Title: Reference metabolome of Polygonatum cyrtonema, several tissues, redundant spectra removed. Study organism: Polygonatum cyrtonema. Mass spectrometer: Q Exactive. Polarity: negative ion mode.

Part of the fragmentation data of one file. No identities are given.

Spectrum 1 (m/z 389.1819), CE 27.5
    [59.0125 7]
    [71.0126 4]
    [79.0432 1]
    [85.0284 1]
    [89.0233 4]
    [101.0233 1]
    [111.0801 1]
    [113.0236 4]
    [119.0339 1]
    [161.0446 1]
    [165.1277 28]
    [166.1308 2]
    [183.1384 83]
    [184.1415 6]
    [197.1540 2]
    [207.1388 3]
    [209.1183 2]
    [227.1286 100]
    [228.1325 7]
    [251.1281 5]
    [293.1427 1]
    [389.1825 3]

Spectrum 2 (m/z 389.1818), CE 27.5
    [59.0125 8]
    [71.0125 6]
    [85.0283 2]
    [89.0232 5]
    [101.0233 4]
    [111.0804 1]
    [113.0233 5]
    [119.0342 1]
    [161.0446 1]
    [165.1276 24]
    [166.1311 1]
    [183.1383 77]
    [184.1416 5]
    [197.1541 2]
    [207.1385 2]
    [209.1181 3]
    [225.1488 2]
    [227.1284 100]
    [228.1319 7]
    [251.1286 5]
    [269.1393 2]
    [389.1805 1]

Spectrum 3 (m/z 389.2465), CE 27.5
    [59.0125 83]
    [152.9952 100]
    [190.0770 61]
    [215.9103 62]
    [308.7530 69]

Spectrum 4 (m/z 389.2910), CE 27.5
    [59.0125 100]
    [79.9734 7]
    [200.0157 8]
    [336.0158 8]
    [387.1194 9]

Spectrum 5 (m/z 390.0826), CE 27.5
    [67.0176 3]
    [72.9919 13]
    [73.0282 4]
    [83.0127 2]
    [85.0284 4]
    [111.0077 58]
    [117.0335 8]
    [119.0492 4]
    [121.0283 5]
    [131.0493 19]
    [132.0442 4]
    [133.0281 3]
    [143.0340 9]
    [154.9977 8]
    [158.0603 52]
    [162.0321 3]
    [163.0392 3]
    [169.0134 6]
    [173.0083 19]
    [202.0504 100]
    [203.0542 4]
    [205.0349 34]

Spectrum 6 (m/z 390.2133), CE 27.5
    [59.0125 11]
    [61.9871 100]
    [66.4299 6]
    [107.7471 7]
    [138.3388 6]
    [169.5068 6]
    [183.5535 7]
    [321.6739 7]

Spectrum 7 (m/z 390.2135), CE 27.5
    [59.0125 45]
    [61.9871 100]
    [101.0232 7]
    [297.0293 9]
    [359.3250 7]

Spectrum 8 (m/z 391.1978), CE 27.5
    [59.0125 100]
    [61.9871 4]
    [71.0126 24]
    [72.9922 2]
    [73.0282 6]
    [78.9579 3]
    [85.0281 8]
    [87.0076 2]
    [89.0232 18]
    [99.0079 2]
    [101.0233 17]
    [111.0076 3]
    [113.0235 8]
    [119.0339 9]
    [143.0337 2]
    [159.0283 2]
    [159.0654 5]
    [161.0445 12]
    [179.0543 4]
    [249.0983 3]
    [331.1756 6]
    [391.1939 4]

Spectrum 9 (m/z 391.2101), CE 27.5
    [59.0125 64]
    [61.9870 11]
    [96.9589 5]
    [97.0284 19]
    [137.0961 6]
    [165.1278 5]
    [171.1014 5]
    [177.1274 9]
    [193.0846 8]
    [195.1379 9]
    [217.0021 6]
    [221.1544 9]
    [233.1157 5]
    [239.1658 4]
    [245.1158 92]
    [246.1201 7]
    [291.1963 39]
    [305.1229 5]
    [309.2071 100]
    [310.2108 10]
    [331.1882 11]
    [352.1806 4]

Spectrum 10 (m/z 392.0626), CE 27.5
    [59.0125 39]
    [61.9871 100]
    [78.9578 12]
    [100.0391 10]
    [222.1953 10]
    [257.0453 13]
    [285.0404 21]
    [314.0429 74]
    [329.0671 87]
    [330.0706 12]

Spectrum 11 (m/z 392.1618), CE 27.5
    [51.0788 2]
    [58.0285 4]
    [59.0126 13]
    [72.0078 7]
    [73.0394 63]
    [91.0541 4]
    [97.0396 21]
    [100.0393 22]
    [115.0502 100]
    [116.0492 17]
    [142.0652 8]
    [147.0442 27]
    [164.0710 51]
    [177.1028 16]
    [189.1030 2]
    [219.1131 11]
    [244.1095 4]
    [263.1040 26]
    [289.1342 4]
    [291.1965 5]
    [348.1725 7]
    [392.1617 89]

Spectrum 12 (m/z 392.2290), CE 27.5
    [59.0124 8]
    [61.9871 100]
    [72.9699 2]
    [100.0981 2]
    [280.8400 2]
    [329.0194 3]
    [329.0648 2]
    [366.3233 2]

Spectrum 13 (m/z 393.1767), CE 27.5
    [57.0333 100]
    [58.0366 2]
    [59.0125 77]
    [71.0125 10]
    [73.0282 6]
    [83.0126 4]
    [85.0283 7]
    [99.0076 3]
    [99.0440 75]
    [100.0474 2]
    [101.0232 32]
    [111.0074 1]
    [113.0234 6]
    [125.0234 20]
    [143.0339 2]
    [159.0288 1]
    [161.0446 4]
    [206.0448 2]
    [249.1341 33]
    [250.1366 1]
    [291.1429 2]
    [393.1761 3]

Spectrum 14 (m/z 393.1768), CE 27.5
    [57.0333 11]
    [58.0047 3]
    [59.0125 100]
    [71.0125 57]
    [72.9918 4]
    [73.0282 19]
    [83.0126 4]
    [85.0283 10]
    [89.0232 91]
    [99.0076 24]
    [99.0440 7]
    [101.0232 40]
    [113.0232 15]
    [119.0339 16]
    [125.0233 6]
    [131.0340 13]
    [143.0341 3]
    [149.0446 42]
    [161.0448 5]
    [179.0555 7]
    [191.0555 10]
    [393.1757 20]

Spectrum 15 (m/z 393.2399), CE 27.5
    [59.0125 3]
    [71.0126 17]
    [72.0078 13]
    [82.0288 3]
    [98.0236 2]
    [100.0393 100]
    [101.0427 2]
    [118.0499 2]
    [153.1277 1]
    [208.1702 4]
    [218.1904 2]
    [220.1702 7]
    [236.1654 5]
    [236.2016 5]
    [248.2023 4]
    [263.1764 4]
    [264.1985 3]
    [280.1919 23]
    [281.1949 2]
    [291.2081 21]
    [349.2499 11]
    [393.2398 17]

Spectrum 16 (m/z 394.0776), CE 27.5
    [59.0125 1]
    [67.0176 4]
    [71.0007 1]
    [71.0043 2]
    [72.9918 4]
    [83.0126 3]
    [85.0282 12]
    [101.0231 2]
    [111.0077 100]
    [112.0111 3]
    [121.0281 2]
    [129.0186 4]
    [135.0439 2]
    [147.0442 1]
    [154.9977 12]
    [158.0600 3]
    [173.0083 39]
    [174.0114 2]
    [176.0707 1]
    [191.0187 1]
    [220.0608 4]

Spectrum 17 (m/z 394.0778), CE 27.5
    [67.0176 4]
    [72.9918 5]
    [83.0126 2]
    [85.0282 14]
    [101.0230 2]
    [111.0077 100]
    [112.0111 3]
    [117.0180 1]
    [121.0282 2]
    [129.0182 3]
    [135.0447 1]
    [154.9978 15]
    [156.0014 1]
    [158.0602 4]
    [173.0084 44]
    [174.0113 2]
    [176.0709 2]
    [191.0189 5]
    [220.0613 5]

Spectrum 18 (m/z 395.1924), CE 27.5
    [55.0176 4]
    [57.0332 3]
    [59.0125 28]
    [71.0125 41]
    [72.9918 3]
    [73.0282 19]
    [83.0126 16]
    [85.0282 23]
    [87.0076 2]
    [89.0231 5]
    [95.0127 3]
    [99.0076 7]
    [101.0232 49]
    [111.0077 2]
    [113.0233 16]
    [125.0233 2]
    [143.0340 2]
    [159.0290 3]
    [161.0447 17]
    [249.1341 100]
    [250.1376 7]
    [395.1922 27]

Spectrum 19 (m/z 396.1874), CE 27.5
    [59.0125 100]
    [60.0158 1]
    [61.9870 23]
    [70.0897 1]
    [71.0127 1]
    [195.1389 1]

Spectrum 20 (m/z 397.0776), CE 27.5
    [67.0175 4]
    [69.9564 2]
    [69.9605 1]
    [72.9919 4]
    [83.0126 3]
    [85.0283 18]
    [101.0235 2]
    [111.0077 100]
    [112.0111 3]
    [129.0187 5]
    [154.9979 13]
    [173.0084 29]

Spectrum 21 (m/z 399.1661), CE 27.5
    [59.0125 36]
    [71.0126 24]
    [72.9918 3]
    [83.0492 4]
    [85.0283 7]
    [89.0231 21]
    [93.0697 4]
    [101.0233 13]
    [111.0078 7]
    [113.0234 7]
    [119.0338 9]
    [133.1013 5]
    [145.0651 7]
    [159.0807 5]
    [160.0885 51]
    [173.0967 9]
    [175.1120 78]
    [176.1160 5]
    [219.1022 100]
    [220.1050 7]
    [251.1135 5]
    [399.1660 31]

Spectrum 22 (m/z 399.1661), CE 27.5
    [59.0125 35]
    [71.0126 20]
    [72.9918 2]
    [83.0490 4]
    [85.0283 4]
    [89.0232 18]
    [93.0335 2]
    [93.0698 3]
    [101.0233 11]
    [113.0234 7]
    [119.0341 8]
    [133.1017 5]
    [145.0650 6]
    [159.0807 4]
    [160.0885 45]
    [161.0920 2]
    [173.0966 8]
    [175.1120 72]
    [176.1155 5]
    [219.1022 100]
    [220.1053 7]
    [399.1661 32]

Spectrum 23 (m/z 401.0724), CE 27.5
    [70.9003 15]
    [72.9918 41]
    [81.0333 16]
    [83.0125 24]
    [93.0333 63]
    [95.0490 20]
    [107.0491 35]
    [108.0204 21]
    [109.0284 20]
    [111.0077 100]
    [121.0284 26]
    [123.0443 68]
    [133.0283 27]
    [135.0439 57]
    [143.0338 24]
    [151.0391 86]
    [154.9978 16]
    [169.0135 31]
    [173.0083 18]
    [179.0341 47]
    [195.0299 17]
    [205.0348 35]

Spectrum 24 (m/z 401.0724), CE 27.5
    [67.0176 10]
    [72.9918 48]
    [73.0281 9]
    [81.0334 11]
    [83.0125 12]
    [85.0283 6]
    [93.0334 45]
    [95.0492 10]
    [107.0491 10]
    [108.0207 9]
    [109.0286 7]
    [111.0076 100]
    [121.0285 24]
    [123.0441 44]
    [133.0285 16]
    [135.0444 21]
    [143.0341 11]
    [151.0392 96]
    [154.9976 9]
    [173.0080 21]
    [179.0343 6]
    [205.0348 32]

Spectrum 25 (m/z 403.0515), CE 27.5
    [59.0126 4]
    [71.0126 6]
    [72.9918 6]
    [85.0282 16]
    [93.0337 3]
    [100.0390 3]
    [101.0233 7]
    [111.0076 100]
    [112.0111 4]
    [121.0286 4]
    [123.0077 3]
    [123.0439 7]
    [129.0178 3]
    [139.0397 3]
    [149.0232 3]
    [154.9978 18]
    [167.0340 7]
    [168.0420 3]
    [173.0085 50]
    [191.0190 15]
    [229.0361 4]
    [271.1086 4]

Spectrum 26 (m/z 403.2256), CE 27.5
    [59.0124 12]
    [61.9870 100]
    [78.9576 23]
    [96.9686 5]
    [152.9947 46]
    [197.1861 5]
    [253.9100 4]
    [340.7552 4]

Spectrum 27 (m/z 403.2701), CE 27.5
    [59.0125 7]
    [61.9870 41]
    [71.0125 3]
    [74.0234 2]
    [89.0234 4]
    [91.0389 17]
    [99.0803 6]
    [127.1117 2]
    [139.1117 2]
    [171.1019 8]
    [183.1381 5]
    [193.1229 2]
    [209.1180 2]
    [211.1334 30]
    [212.1372 2]
    [229.1442 18]
    [293.1846 4]
    [311.2228 9]
    [329.2332 100]
    [330.2366 10]
    [337.1755 3]
    [369.2031 5]

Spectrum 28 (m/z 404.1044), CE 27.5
    [61.9870 100]

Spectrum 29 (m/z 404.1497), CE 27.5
    [58.0285 9]
    [59.0125 7]
    [61.9871 40]
    [74.0234 23]
    [86.0235 9]
    [99.0552 18]
    [111.0077 10]
    [128.0342 56]
    [135.0553 5]
    [141.0659 6]
    [143.0453 71]
    [145.0614 5]
    [146.0446 7]
    [160.0067 21]
    [167.0454 6]
    [177.0330 8]
    [179.0453 17]
    [210.0874 18]
    [254.0784 29]
    [272.0886 34]
    [288.0651 12]
    [306.0766 100]

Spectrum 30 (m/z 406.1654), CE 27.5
    [58.0285 10]
    [74.0235 24]
    [86.0236 10]
    [87.0552 6]
    [99.0552 24]
    [101.0712 4]
    [125.0349 4]
    [128.0343 71]
    [133.0683 18]
    [135.0554 8]
    [141.0659 4]
    [143.0453 100]
    [146.0449 10]
    [153.0656 7]
    [167.0819 6]
    [179.0455 23]
    [210.0878 21]
    [254.0781 34]
    [272.0888 35]
    [277.1223 4]
    [388.1559 7]
    [406.1654 34]
